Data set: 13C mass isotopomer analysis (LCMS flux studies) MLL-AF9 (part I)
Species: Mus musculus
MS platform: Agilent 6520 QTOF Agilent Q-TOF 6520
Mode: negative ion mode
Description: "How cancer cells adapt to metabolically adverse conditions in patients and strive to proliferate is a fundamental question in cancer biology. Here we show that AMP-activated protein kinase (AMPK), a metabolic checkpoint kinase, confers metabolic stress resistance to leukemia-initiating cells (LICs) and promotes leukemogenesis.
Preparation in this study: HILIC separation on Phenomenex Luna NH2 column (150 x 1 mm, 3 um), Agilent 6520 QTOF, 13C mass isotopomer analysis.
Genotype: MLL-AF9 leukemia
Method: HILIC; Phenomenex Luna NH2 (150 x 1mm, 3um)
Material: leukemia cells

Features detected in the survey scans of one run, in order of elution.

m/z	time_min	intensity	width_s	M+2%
797.546	6.44	1.9e3	56	-
852.498	6.44	1.6e3	29	-
480.175	6.44	1.2e3	31	-
673.486	6.46	1.5e3	32	-
796.542	6.49	4.4e3	90	-
866.582	6.49	2.2e3	61	-
850.502	6.51	2.4e3	12	-
747.533	6.51	1.6e3	19	-
691.636	6.52	1.5e3	37	-
135.032	6.56	3.9e3	47	-
390.827	6.56	1.5e3	73	-
467.168	6.57	1.4e3	32	-
303.050	6.59	3.4e3	40	-
193.065	6.59	1.9e3	17	-
255.232	6.61	4.6e3	28	-
852.505	6.61	1.8e3	37	-
827.525	6.61	1.2e3	25	-
599.231	6.62	4.8e3	84	-
269.079	6.62	4.0e3	46	-
479.172	6.62	2.3e3	86	-
741.547	6.62	2.2e3	32	-
746.534	6.62	2.0e3	22	-
889.563	6.62	1.8e3	10	-
762.526	6.62	1.5e3	22	-
277.118	6.62	1.4e3	13	-
270.083	6.64	2.7e3	42	-
690.636	6.66	3.1e3	74	-
850.494	6.66	2.3e3	9	-
345.102	6.66	2.2e3	30	-
826.518	6.66	2.0e3	18	-
866.571	6.67	2.0e3	42	-
845.573	6.67	1.9e3	108	-
395.095	6.67	1.3e3	13	-
327.030	6.69	2.4e3	14	-
600.233	6.69	2.4e3	86	-
305.050	6.69	2.1e3	28	-
680.613	6.69	1.6e3	42	-
131.054	6.72	3.3e3	47	-
359.116	6.72	2.8e3	65	-
850.499	6.72	2.3e3	25	-
849.653	6.72	1.4e3	24	-
128.034	6.74	2.6e3	55	-
588.476	6.74	2.0e3	72	-
744.563	6.76	2.2e3	30	-
172.097	6.77	2.7e3	13	-
173.114	6.79	1.4e3	31	-
391.287	6.81	2.0e3	102	-
389.305	6.81	1.8e3	99	-
271.096	6.82	4.5e3	78	-
746.536	6.82	2.2e3	10	-
407.155	6.82	2.1e3	76	-
868.574	6.82	1.3e3	5	-
321.075	6.84	2.2e3	26	-
745.568	6.84	1.3e3	56	-
601.232	6.86	1.3e3	36	-
121.029	6.87	2.2e3	48	-
304.054	6.87	1.8e3	48	-
158.082	6.87	1.4e3	26	-
176.044	6.87	1.3e3	9	-
747.527	6.89	2.0e3	17	-
208.067	6.89	1.4e3	18	-
826.543	6.91	2.1e3	9	-
146.081	6.91	1.9e3	44	-
800.538	6.91	1.6e3	31	-
327.133	6.91	1.3e3	11	-
845.580	6.92	1.8e3	8	-
283.263	6.94	3.8e3	107	-
763.531	6.94	1.5e3	6	-
265.119	6.94	1.4e3	8	-
193.053	6.96	1.3e3	21	-
255.232	6.97	5.2e3	78	-
843.582	6.97	4.4e3	65	-
359.115	6.99	2.1e3	21	-
826.554	6.99	1.7e3	6	-
177.028	6.99	1.6e3	16	-
275.102	6.99	1.6e3	12	-
173.116	7.01	1.8e3	20	-
177.024	7.01	1.7e3	8	-
272.097	7.01	1.3e3	15	-
849.648	7.02	1.6e3	11	-
395.092	7.04	1.7e3	99	-
788.533	7.04	1.5e3	31	-
764.531	7.04	1.3e3	9	-
746.526	7.06	2.8e3	34	-
691.627	7.06	1.3e3	13	-
693.324	7.07	2.7e3	13	20
293.157	7.07	1.8e3	14	-
461.204	7.07	1.7e3	15	-
824.563	7.07	1.4e3	11	-
181.069	7.11	3.2e3	34	-
293.153	7.11	2.0e3	6	-
176.041	7.11	1.7e3	16	-
890.615	7.11	1.5e3	6	-
763.532	7.11	1.4e3	16	-
168.024	7.12	2.6e3	9	-
388.828	7.12	1.3e3	14	-
762.517	7.14	2.6e3	104	-
466.167	7.14	2.0e3	5	-
289.058	7.14	2.0e3	109	-
788.526	7.14	1.6e3	9	-
326.034	7.14	1.5e3	56	-
407.165	7.14	1.5e3	9	-
241.118	7.17	4.7e3	13	-
152.002	7.17	2.1e3	16	-
167.021	7.17	1.7e3	14	-
588.488	7.17	1.2e3	6	-
730.473	7.19	1.7e3	22	-
748.558	7.19	1.4e3	83	-
850.502	7.19	1.3e3	9	-
832.518	7.21	1.7e3	24	-
751.554	7.21	1.4e3	75	-
805.552	7.22	2.2e3	31	-
713.187	7.22	1.6e3	137	-
763.518	7.22	1.5e3	7	-
755.545	7.24	1.3e3	17	-
130.991	7.24	1.3e3	18	-
181.966	7.26	4.6e3	17	-
855.556	7.26	3.9e3	38	-
345.094	7.26	1.8e3	22	-
261.059	7.26	1.4e3	29	-
674.486	7.26	1.3e3	31	-
294.070	7.27	4.0e3	60	-
329.090	7.27	1.3e3	14	-
750.548	7.29	2.5e3	97	-
251.104	7.29	1.4e3	11	-
856.559	7.31	2.0e3	33	-
822.567	7.31	1.4e3	11	-
668.600	7.32	5.6e3	202	-
806.506	7.32	4.6e3	34	-
704.455	7.32	2.9e3	27	-
746.534	7.32	2.4e3	15	-
221.091	7.32	1.6e3	25	-
696.177	7.32	1.4e3	206	-
907.585	7.34	4.9e3	34	-
196.028	7.34	4.1e3	19	-
844.577	7.34	2.4e3	86	-
670.607	7.34	2.4e3	188	-
840.565	7.34	1.4e3	11	-
741.559	7.34	1.3e3	22	-
661.556	7.36	3.4e3	45	-
265.123	7.36	1.4e3	21	-
274.051	7.36	1.3e3	39	-
560.474	7.36	1.3e3	59	-
687.606	7.37	2.2e3	101	-
678.549	7.39	1.3e3	36	-
383.111	7.42	2.2e3	29	-
1006.585	7.42	1.9e3	26	-
326.032	7.42	1.5e3	12	-
653.116	7.42	1.4e3	30	-
316.116	7.44	5.1e3	40	-
543.017	7.44	1.6e3	12	-
258.921	7.44	1.4e3	21	-
267.078	7.44	1.3e3	8	-
631.139	7.46	4.9e3	23	-
596.525	7.46	4.7e3	66	-
625.070	7.47	2.9e3	18	-
669.603	7.47	2.5e3	189	-
638.209	7.47	2.0e3	98	-
368.245	7.47	1.8e3	65	-
600.503	7.47	1.6e3	90	-
274.052	7.47	1.5e3	13	-
227.103	7.47	1.4e3	49	-
631.508	7.47	1.4e3	27	-
523.100	7.47	1.3e3	9	-
633.138	7.47	1.2e3	20	-
537.006	7.49	3.6e3	21	-
271.093	7.49	3.4e3	23	-
1124.125	7.49	2.5e3	12	-
272.006	7.49	2.2e3	27	-
697.174	7.49	1.4e3	106	-
288.973	7.49	1.3e3	29	-
1131.598	7.49	1.3e3	21	-
374.036	7.51	4.8e3	15	18
626.062	7.51	4.2e3	13	-
881.167	7.51	2.4e3	17	40
506.123	7.51	2.2e3	19	-
502.078	7.51	2.0e3	9	-
827.591	7.51	1.6e3	92	-
558.987	7.51	1.3e3	25	-
588.521	7.51	1.3e3	12	-
896.076	7.52	3.6e3	16	39
756.153	7.52	3.1e3	18	-
345.090	7.52	2.2e3	30	-
543.011	7.52	1.8e3	24	-
1006.183	7.52	1.7e3	13	-
1126.124	7.52	1.4e3	13	-
632.140	7.52	1.2e3	24	-
401.047	7.52	1.2e3	51	-
771.062	7.54	4.6e3	18	39
660.574	7.54	4.5e3	129	-
999.110	7.54	3.6e3	13	57
646.048	7.54	2.8e3	19	-
1021.090	7.54	1.8e3	16	-
787.036	7.54	1.7e3	16	-
820.628	7.56	1.6e3	7	-
667.599	7.57	4.1e3	219	-
677.462	7.57	3.1e3	33	-
406.155	7.57	1.9e3	45	-
631.511	7.57	1.6e3	10	-
1146.106	7.57	1.3e3	13	-
662.557	7.59	1.6e3	11	-
966.588	7.59	1.3e3	24	-
678.457	7.61	3.5e3	64	-
826.587	7.61	3.1e3	62	-
597.528	7.61	2.1e3	71	-
536.505	7.62	1.5e3	64	-
891.593	7.64	3.9e3	36	38
678.461	7.64	3.4e3	18	-
839.556	7.64	1.9e3	9	-
815.556	7.64	1.5e3	39	-
740.548	7.64	1.3e3	12	-
867.577	7.66	2.5e3	51	-
443.236	7.66	1.5e3	6	-
418.000	7.67	1.5e3	32	-
788.534	7.67	1.4e3	27	-
841.569	7.69	5.4e3	35	-
873.560	7.69	1.4e3	17	-
181.965	7.71	5.0e3	47	-
869.576	7.71	2.3e3	63	-
806.526	7.71	2.1e3	9	-
183.962	7.71	1.9e3	45	-
872.585	7.74	1.8e3	7	-
868.585	7.74	1.7e3	39	-
722.509	7.74	1.5e3	14	-
598.521	7.74	1.3e3	33	-
738.525	7.77	3.9e3	11	-
911.564	7.79	4.7e3	157	-
599.501	7.79	3.1e3	54	-
465.148	7.79	2.7e3	16	-
271.099	7.79	1.8e3	16	-
231.134	7.79	1.3e3	51	-
820.631	7.81	2.1e3	8	-
235.038	7.81	1.2e3	10	-
806.548	7.84	2.4e3	9	-
873.450	7.84	2.3e3	47	-
868.578	7.84	1.4e3	30	-
132.012	7.87	2.3e3	32	-
720.491	7.87	1.5e3	39	-
820.557	7.89	3.8e3	14	-
912.570	7.89	2.9e3	80	-
391.288	7.92	1.5e3	37	-
810.523	7.94	2.6e3	67	-
718.458	7.94	2.3e3	39	-
788.529	7.94	1.8e3	50	-
763.520	7.94	1.4e3	37	-
767.541	7.96	2.1e3	51	-
838.548	7.97	3.9e3	99	35
843.568	7.97	1.7e3	26	-
807.552	7.97	1.4e3	19	-
744.549	7.97	1.3e3	55	-
726.524	7.99	3.5e3	55	-
852.611	7.99	1.4e3	36	-
187.107	8.01	3.4e3	18	-
849.647	8.02	3.1e3	40	-
189.033	8.02	2.7e3	17	-
756.515	8.02	1.8e3	44	-
866.567	8.04	1.6e3	31	-
587.527	8.04	1.5e3	76	-
820.545	8.06	3.1e3	16	-
820.629	8.06	2.3e3	20	-
588.530	8.06	1.7e3	78	-
257.924	8.06	1.2e3	24	-
809.520	8.07	4.9e3	58	-
891.619	8.07	1.5e3	67	-
198.954	8.09	2.5e3	31	-
677.540	8.09	1.9e3	74	-
326.035	8.09	1.6e3	53	-
584.517	8.11	5.1e3	93	-
232.924	8.11	5.1e3	37	-
808.521	8.11	4.7e3	47	-
259.919	8.11	1.3e3	11	-
503.096	8.12	2.7e3	110	-
251.103	8.12	2.6e3	26	-
727.527	8.12	1.9e3	55	-
703.529	8.12	1.3e3	48	-
673.481	8.14	5.2e3	56	-
583.514	8.14	4.4e3	88	-
208.934	8.14	4.2e3	34	-
586.524	8.14	3.3e3	87	-
729.548	8.14	1.3e3	22	-
258.920	8.16	5.5e3	32	-
677.462	8.16	3.2e3	36	-
675.485	8.16	3.1e3	66	-
830.574	8.16	3.0e3	84	-
756.533	8.16	2.1e3	16	-
443.234	8.16	2.0e3	22	-
395.275	8.16	2.0e3	35	-
719.464	8.16	1.5e3	36	-
321.123	8.16	1.3e3	24	-
828.576	8.17	5.4e3	97	-
890.620	8.17	4.3e3	97	-
248.044	8.17	1.5e3	26	-
172.957	8.19	3.6e3	38	-
502.100	8.19	2.3e3	46	-
748.528	8.19	1.4e3	44	-
647.464	8.21	5.8e3	53	-
661.541	8.21	5.2e3	58	18
633.496	8.21	2.7e3	44	-
286.919	8.21	1.8e3	4	-
331.101	8.21	1.5e3	32	-
259.922	8.21	1.5e3	9	-
394.279	8.21	1.3e3	24	-
660.556	8.22	5.6e3	43	-
871.572	8.22	5.3e3	45	-
765.552	8.22	4.1e3	37	-
465.142	8.22	2.3e3	20	-
674.486	8.22	2.3e3	50	-
330.918	8.22	2.1e3	25	50
619.435	8.22	2.0e3	51	-
257.924	8.22	1.5e3	9	-
632.509	8.22	1.4e3	47	-
822.575	8.24	2.5e3	72	-
312.908	8.24	2.4e3	32	-
154.946	8.24	2.0e3	37	-
581.074	8.24	2.0e3	10	-
580.079	8.24	1.5e3	53	-
501.098	8.26	5.3e3	59	-
821.560	8.26	4.1e3	54	-
645.451	8.26	3.6e3	47	-
850.627	8.26	1.9e3	20	-
812.530	8.26	1.7e3	52	-
248.042	8.26	1.5e3	9	-
642.588	8.26	1.4e3	106	-
848.649	8.27	4.6e3	214	-
749.535	8.27	3.1e3	42	-
515.151	8.27	3.1e3	172	-
631.505	8.27	2.9e3	45	-
210.932	8.27	2.1e3	32	-
702.541	8.27	1.9e3	62	-
699.498	8.27	1.8e3	54	-
687.604	8.27	1.7e3	67	-
679.461	8.27	1.6e3	12	-
311.167	8.27	1.5e3	63	-
879.589	8.27	1.3e3	26	-
272.980	8.29	3.5e3	13	-
261.056	8.29	2.3e3	42	-
235.039	8.29	2.1e3	18	-
286.927	8.29	2.1e3	8	-
701.510	8.29	2.0e3	72	-
173.091	8.29	1.8e3	8	-
388.131	8.29	1.7e3	38	-
329.093	8.29	1.6e3	42	-
878.602	8.29	1.6e3	87	-
517.149	8.29	1.5e3	67	-
515.279	8.29	1.4e3	161	-
796.909	8.29	1.3e3	24	-
270.975	8.31	5.6e3	31	-
829.579	8.31	2.9e3	92	-
671.467	8.31	1.9e3	39	-
762.534	8.31	1.8e3	18	-
598.501	8.32	2.2e3	38	-
801.562	8.32	1.8e3	32	-
136.935	8.32	1.3e3	27	-
217.116	8.34	5.4e3	11	-
74.025	8.34	4.4e3	21	-
933.553	8.34	3.3e3	19	81
119.040	8.34	3.0e3	37	-
958.569	8.34	1.9e3	19	-
269.977	8.34	1.8e3	24	-
217.074	8.36	5.3e3	14	-
983.568	8.36	4.9e3	20	-
873.571	8.36	4.0e3	26	68
634.520	8.36	3.9e3	27	-
309.081	8.36	3.5e3	27	-
503.170	8.36	1.6e3	24	-
756.543	8.36	1.6e3	38	-
215.071	8.37	4.7e3	17	-
303.003	8.37	3.6e3	10	-
119.047	8.37	2.6e3	8	-
636.528	8.37	2.4e3	25	-
293.035	8.37	2.3e3	12	-
297.045	8.37	2.0e3	19	-
311.090	8.37	1.8e3	11	-
148.990	8.39	5.4e3	21	-
295.039	8.39	3.0e3	16	-
626.536	8.39	1.7e3	20	-
852.605	8.41	1.9e3	53	-
417.321	8.41	1.2e3	26	-
222.014	8.42	5.7e3	21	-
280.980	8.42	1.3e3	14	-
581.146	8.44	2.5e3	24	-
389.103	8.44	1.3e3	8	-
114.025	8.46	2.5e3	17	-
310.088	8.46	1.3e3	28	-
580.158	8.46	1.3e3	7	-
278.114	8.47	3.1e3	20	-
633.513	8.47	1.4e3	19	-
292.068	8.47	1.3e3	9	-
597.522	8.47	1.2e3	4	-
150.996	8.49	3.0e3	21	-
442.223	8.49	1.8e3	15	-
628.542	8.49	1.8e3	24	-
302.115	8.49	1.5e3	20	-
197.807	8.49	1.2e3	40	-
495.187	8.51	1.8e3	17	-
497.194	8.51	1.3e3	18	-
688.602	8.51	1.3e3	5	-
117.027	8.52	4.9e3	19	-
224.020	8.52	4.8e3	21	-
116.029	8.52	1.8e3	18	-
